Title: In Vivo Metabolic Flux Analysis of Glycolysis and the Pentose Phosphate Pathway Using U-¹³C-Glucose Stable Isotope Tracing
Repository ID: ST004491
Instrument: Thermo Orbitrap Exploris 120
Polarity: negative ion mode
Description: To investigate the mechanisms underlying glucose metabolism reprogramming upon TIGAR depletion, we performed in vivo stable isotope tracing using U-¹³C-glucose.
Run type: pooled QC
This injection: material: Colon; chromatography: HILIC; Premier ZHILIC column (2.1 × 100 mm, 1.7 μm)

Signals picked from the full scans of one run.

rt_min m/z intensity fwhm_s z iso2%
1.94 202.9496 3.0e5 8 - -
1.95 173.0091 1.5e6 3 1 -
1.95 129.0194 5.9e5 5 - -
1.95 134.8947 2.9e5 6 - -
1.95 279.0357 2.8e5 4 - -
1.96 158.9391 1.4e6 1 - -
1.96 210.0442 2.9e5 3 - -
1.96 142.9986 1.0e6 3 1 -
1.96 377.0714 7.6e5 5 1 -
1.96 661.1172 3.3e5 3 1 -
1.96 366.9986 2.1e6 4 - -
1.96 85.0043 4.4e5 8 - -
1.96 111.0088 3.9e5 7 - -
1.96 472.0275 2.7e5 5 - -
1.96 261.0253 2.7e5 4 - -
1.96 726.1130 2.6e5 3 2 -
1.97 135.0313 1.4e6 4 - -
1.97 860.1533 1.2e6 3 1 22
1.97 803.2350 1.1e6 2 1 9
1.97 99.0088 1.0e6 3 1 -
1.97 859.1545 6.3e5 3 - -
1.97 114.9341 5.0e5 3 - -
1.97 112.9880 5.0e5 5 - -
1.97 231.9423 4.7e5 3 - -
1.97 593.0733 4.4e5 4 1 14
1.97 203.0866 3.9e5 4 - -
1.97 679.0898 3.7e5 4 - -
1.97 319.9584 3.5e5 2 - -
1.97 825.2177 3.5e5 3 - -
1.97 303.0502 3.4e5 4 - -
1.97 860.6534 2.9e5 3 1 19
1.97 573.1101 1.2e6 4 1 7
1.97 117.9287 9.5e5 20 - -
1.97 680.0879 3.9e5 4 1 14
1.97 841.1847 3.2e5 4 1 27
1.98 557.1361 1.9e6 4 1 -
1.98 142.9986 9.1e5 2 - -
1.98 591.0739 7.5e5 4 - -
1.98 330.0692 6.1e5 3 1 -
1.98 168.9894 5.5e5 6 - -
1.98 203.9474 4.9e5 7 - -
1.98 633.1222 3.7e5 4 1 -
1.98 237.0915 3.0e5 3 - -
1.98 261.0439 2.7e5 3 - -
1.98 592.0716 1.9e6 4 - -
1.98 268.0708 1.2e6 4 - -
1.98 202.0788 8.1e5 5 1 -
1.98 191.0197 4.2e5 5 1 -
1.98 471.0303 3.4e5 5 - -
1.98 118.9269 2.9e5 10 - -
1.99 444.0328 5.8e5 6 - -
1.99 443.0354 5.7e5 6 - -
2.00 158.9391 1.7e6 8 1 -
2.00 384.0120 6.1e5 7 - -
2.00 425.0627 3.3e5 6 - -
2.00 383.0143 2.8e5 6 - -
2.00 114.9493 2.8e5 26 - -
2.00 349.0765 4.5e5 7 - -
2.02 165.0768 1.4e6 2 1 -
2.03 191.9838 4.8e5 2 - -
2.04 191.9838 5.5e5 3 - -
2.04 85.0043 4.3e5 4 - -
2.06 168.9893 4.6e5 1 1 -
2.06 229.9299 3.0e5 9 - -
2.06 134.8947 2.6e5 2 - -
2.06 99.0088 3.7e5 3 1 -
2.06 218.9583 2.8e5 18 - -
2.08 141.0169 6.4e5 3 - -
2.08 393.9627 2.8e5 8 - -
2.09 201.0255 3.4e5 67 - -
2.09 271.9404 2.9e5 9 - -
2.09 194.9058 1.3e6 9 - -
2.09 168.9893 4.7e5 2 - -
2.09 159.9392 3.5e5 14 1 -
2.10 117.0557 3.1e5 1 - -
2.10 249.0075 8.0e5 3 1 5
2.11 191.9838 5.6e5 4 - -
2.11 159.9392 3.8e5 3 - -
2.11 141.0170 6.6e5 5 1 -
2.12 89.0244 5.3e5 4 - -
2.13 117.0557 1.2e6 3 1 -
2.13 114.9341 3.6e5 12 - -
2.14 150.0422 5.6e5 3 1 -
2.15 246.0748 5.3e5 5 - -
2.15 191.9838 4.7e5 2 - -
2.15 228.9935 3.0e5 12 - -
2.15 103.0401 1.5e6 1 - -
2.15 322.0609 5.9e5 5 1 -
2.15 340.0336 5.4e5 5 1 41
2.15 99.0088 4.9e5 4 - -
2.15 422.0448 4.5e5 3 1 38
2.15 351.1326 3.1e5 3 1 -
2.16 147.0452 1.7e6 4 1 -
2.16 341.0314 1.3e6 5 1 3
2.16 446.0891 1.2e6 3 1 3
2.16 292.9427 5.6e5 4 - -
2.16 445.0915 4.6e5 3 - -
2.16 294.9397 3.9e5 4 - -
2.16 238.9128 3.0e5 12 - -
2.16 551.1471 3.3e5 2 1 -
